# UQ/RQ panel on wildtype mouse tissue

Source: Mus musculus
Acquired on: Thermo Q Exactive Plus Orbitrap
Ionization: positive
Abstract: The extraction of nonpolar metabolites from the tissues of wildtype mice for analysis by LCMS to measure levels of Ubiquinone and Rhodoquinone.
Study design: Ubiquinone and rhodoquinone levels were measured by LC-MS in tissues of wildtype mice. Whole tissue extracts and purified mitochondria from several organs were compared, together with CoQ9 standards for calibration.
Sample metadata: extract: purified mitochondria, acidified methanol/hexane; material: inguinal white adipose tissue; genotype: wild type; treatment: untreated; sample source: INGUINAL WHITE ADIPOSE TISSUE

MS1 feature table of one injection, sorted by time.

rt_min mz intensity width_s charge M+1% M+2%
6.53 910.7 3.5e4 13 - - -
6.53 704.5 1.9e4 10 - - -
6.53 744.6 1.7e4 7 - - -
6.54 615.6 4.5e4 12 - - -
6.54 610.2 3.0e4 10 - - -
6.54 630.6 2.9e4 64 - - -
6.54 683.6 2.3e4 7 1 41 -
6.54 693.6 2.0e4 11 - - -
6.54 601.5 1.8e4 9 - - -
6.55 887.8 1.1e5 4 - - -
6.55 976.8 1.7e4 8 1 75 -
6.56 697.7 9.4e4 14 - - -
6.56 981.8 2.3e4 11 1 77 -
6.57 908.7 9.0e4 5 - - -
6.57 694.6 7.8e4 4 - - -
6.57 839.7 4.2e4 3 - - -
6.57 914.8 4.0e4 8 1 46 -
6.57 731.5 1.8e4 12 - - -
6.58 912.8 5.5e4 8 - - -
6.59 917.7 8.6e4 18 - - -
6.59 934.7 3.5e4 14 - - -
6.59 672.5 3.4e4 4 - - -
6.59 901.8 1.7e4 3 - - -
6.60 628.5 4.2e4 9 - - -
6.60 949.7 3.6e4 9 - - -
6.60 760.6 2.0e4 36 - - -
6.60 700.6 1.6e4 6 - - -
6.61 908.7 1.2e5 2 1 75 -
6.62 667.6 7.8e4 6 - - -
6.62 933.7 5.7e4 14 - - -
6.62 880.6 5.0e4 16 - - -
6.62 654.6 4.1e4 3 - - -
6.62 692.6 3.6e4 6 - - -
6.62 766.5 3.4e4 9 - - -
6.62 975.8 1.9e4 12 - - -
6.63 680.5 1.2e5 12 - - -
6.63 610.6 1.1e5 7 - - -
6.63 840.7 6.5e4 4 - - -
6.63 636.6 5.1e4 9 - - -
6.63 615.6 4.6e4 10 1 54 -
6.63 628.5 4.4e4 6 - - -
6.63 702.4 4.3e4 7 - - -
6.63 913.8 2.5e4 4 - - -
6.63 744.6 1.7e4 9 - - -
6.64 839.7 9.9e4 6 1 58 -
6.64 890.8 1.6e4 4 - - -
6.65 834.8 9.1e4 7 1 62 29
6.65 855.7 8.1e4 6 1 57 -
6.65 694.6 7.1e4 4 - - -
6.65 682.6 4.5e4 10 - - -
6.65 644.5 3.8e4 2 - - -
6.65 654.6 3.7e4 7 - - -
6.65 938.7 2.1e4 9 - - -
6.65 682.5 1.8e4 9 - - -
6.65 974.8 1.8e4 11 - - -
6.66 652.6 2.8e4 7 - - -
6.66 808.7 2.3e4 5 1 60 -
6.66 846.7 2.1e4 3 - - -
6.66 813.7 1.6e4 4 - - -
6.67 950.8 4.5e4 10 1 84 -
6.67 688.5 3.2e4 7 - - -
6.67 927.8 2.0e4 6 - - -
6.68 853.7 3.3e4 4 - - -
6.68 684.2 1.8e4 22 - - -
6.69 902.8 1.2e5 3 - - -
6.69 644.5 4.4e4 8 - - -
6.69 766.5 3.6e4 15 - - -
6.69 613.6 3.2e4 9 - - -
6.69 915.7 2.8e4 4 - - -
6.69 624.6 2.3e4 6 - - -
6.69 631.6 2.0e4 10 - - -
6.69 618.6 1.9e4 10 - - -
6.69 703.4 1.7e4 11 - - -
6.69 786.6 1.6e4 20 - - -
6.70 600.5 3.0e4 4 - - -
6.71 876.8 7.6e4 4 - - -
6.72 963.7 6.5e4 11 1 75 -
6.72 629.5 1.6e4 12 - - -
6.72 656.5 1.5e4 5 - - -
6.73 612.6 7.4e4 9 1 38 -
6.73 702.4 4.5e4 10 1 32 -
6.73 990.7 2.6e4 8 1 54 -
6.73 973.7 2.2e4 12 - - -
6.73 698.7 2.0e4 6 - - -
6.73 797.5 1.6e4 23 - - -
6.73 819.6 1.5e4 39 - - -
6.74 848.8 1.0e5 3 1 36 -
6.74 947.7 9.1e4 9 1 62 -
6.74 989.7 2.0e4 5 - - -
6.74 673.5 1.8e4 26 - - -
6.75 931.8 8.9e4 8 1 73 -
6.76 926.8 1.0e5 7 1 63 -
6.76 853.7 9.6e4 4 - - -
6.76 928.8 9.4e4 5 1 57 -
6.76 904.8 3.2e4 4 - - -
6.76 866.8 1.5e4 3 1 56 -
6.79 612.6 5.9e4 4 - - -
6.79 610.6 5.3e4 4 - - -
6.79 855.7 3.7e4 2 - - -
6.79 857.8 1.6e4 12 - - -
